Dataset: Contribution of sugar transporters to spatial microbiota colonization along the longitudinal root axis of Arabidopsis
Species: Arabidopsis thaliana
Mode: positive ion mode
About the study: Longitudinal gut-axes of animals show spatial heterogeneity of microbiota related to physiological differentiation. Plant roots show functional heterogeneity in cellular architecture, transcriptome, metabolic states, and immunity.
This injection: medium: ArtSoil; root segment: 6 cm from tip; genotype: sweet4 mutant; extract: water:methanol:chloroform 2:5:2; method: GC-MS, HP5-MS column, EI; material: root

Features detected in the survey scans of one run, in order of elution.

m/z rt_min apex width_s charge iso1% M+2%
191.1 18.25 1.5e4 2 1 24 16
331.1 18.25 1.1e4 2 1 36 24
205.1 18.25 8.1e3 2 - - -
307.1 18.25 6.5e3 2 1 32 14
259.1 18.25 5.3e3 2 1 26 16
218.1 18.25 5.2e3 3 - - -
421.2 18.25 5.2e3 2 1 42 23
262.1 18.25 4.8e3 2 - - -
305.1 18.25 4.2e3 2 - - -
219.0 18.25 2.3e3 3 - - -
189.0 18.25 2.2e3 3 - - -
206.0 18.25 2.1e3 3 - - -
320.1 18.25 2.1e3 2 - - -
204.1 18.25 7.3e3 3 - - -
84.0 18.25 2.0e3 3 - - -
387.1 18.27 2.1e3 2 - - -
299.0 18.27 4.1e3 3 1 30 28
132.0 18.36 3.1e3 2 - - -
117.0 18.37 5.3e3 3 - - -
369.3 18.37 4.5e3 2 1 27 8
145.0 18.37 2.6e3 2 - - -
307.1 18.41 3.5e3 2 1 32 24
331.1 18.42 3.4e3 2 - - -
205.1 18.42 3.2e3 2 - - -
262.1 18.42 2.8e3 2 - - -
319.1 18.42 3.3e3 2 1 34 18
307.1 18.47 2.4e3 2 1 34 23
169.0 18.52 2.1e3 2 - - -
233.1 18.52 1.9e3 2 - - -
331.1 18.52 3.1e3 2 - - -
197.0 18.52 3.9e3 2 1 18 18
270.0 18.52 1.8e3 2 - - -
246.0 18.55 2.1e3 2 - - -
315.1 18.56 1.7e4 2 1 29 20
299.0 18.56 1.6e4 2 1 26 16
217.1 18.56 1.1e4 10 - - -
389.1 18.56 4.4e3 2 1 35 21
255.0 18.56 1.9e3 2 - - -
387.1 18.56 8.3e3 2 1 32 -
191.0 18.56 7.1e3 3 1 23 -
305.1 18.56 2.5e3 2 - - -
343.1 18.56 2.3e3 2 - - -
332.1 18.56 1.8e3 2 - - -
105.0 18.58 2.5e3 3 - - -
129.0 18.58 4.8e3 4 - - -
201.0 18.59 2.3e3 2 - - -
224.0 18.60 1.8e3 2 - - -
258.1 18.60 2.7e3 1 - - -
91.0 18.60 2.2e3 3 - - -
169.0 18.60 2.0e3 2 - - -
257.0 18.60 1.9e3 3 - - -
245.0 18.61 3.8e3 2 - - -
243.0 18.61 2.9e3 2 - - -
221.0 18.63 4.8e3 2 - - -
295.0 18.63 2.5e3 2 1 33 24
204.1 18.65 7.2e3 2 - - -
361.1 18.65 2.1e3 2 1 36 19
129.0 18.72 4.8e3 2 - - -
201.0 18.72 3.2e3 2 1 23 -
205.1 18.77 4.8e3 2 1 24 -
430.2 18.78 6.9e3 2 1 34 25
360.1 18.78 6.1e3 1 1 39 21
520.3 18.78 3.8e3 2 1 40 23
245.1 18.78 2.8e3 2 - - -
519.2 18.78 2.0e3 1 - - -
401.1 18.78 1.8e3 2 - - -
315.1 18.80 3.1e3 9 - - -
165.1 18.89 8.7e3 2 1 16 -
408.3 18.89 2.0e3 2 1 34 -
362.2 18.95 1.9e3 2 - - -
275.1 18.95 1.9e3 1 - - -
204.1 18.96 1.3e4 2 - - -
361.2 18.96 6.0e3 2 - - -
85.0 19.01 2.2e3 3 - - -
129.0 19.01 7.7e3 3 - - -
130.0 19.01 6.6e3 3 - - -
103.0 19.01 6.1e3 8 - - -
231.1 19.01 5.3e3 3 - - -
407.2 19.01 4.1e3 2 1 39 22
143.0 19.01 4.1e3 3 - - -
289.1 19.01 4.0e3 2 1 31 26
259.1 19.01 3.6e3 2 - - -
115.0 19.01 3.5e3 4 - - -
101.0 19.01 2.0e3 7 - - -
189.0 19.01 4.1e3 3 - - -
215.0 19.01 4.0e3 2 1 19 -
243.1 19.01 3.5e3 2 - - -
305.1 19.01 2.2e3 3 1 34 -
192.0 19.01 2.1e3 4 - - -
156.0 19.03 2.0e3 3 - - -
169.0 19.03 3.1e3 3 - - -
366.1 19.03 2.2e3 2 1 37 17
117.0 19.04 1.2e4 3 1 14 -
218.1 19.04 6.8e3 3 - - -
157.0 19.04 4.5e3 3 - - -
247.1 19.04 1.9e3 2 - - -
273.1 19.04 1.3e4 2 1 27 12
363.2 19.04 1.2e4 2 1 36 18
191.0 19.04 9.3e3 3 - - -
319.1 19.04 5.6e3 3 - - -
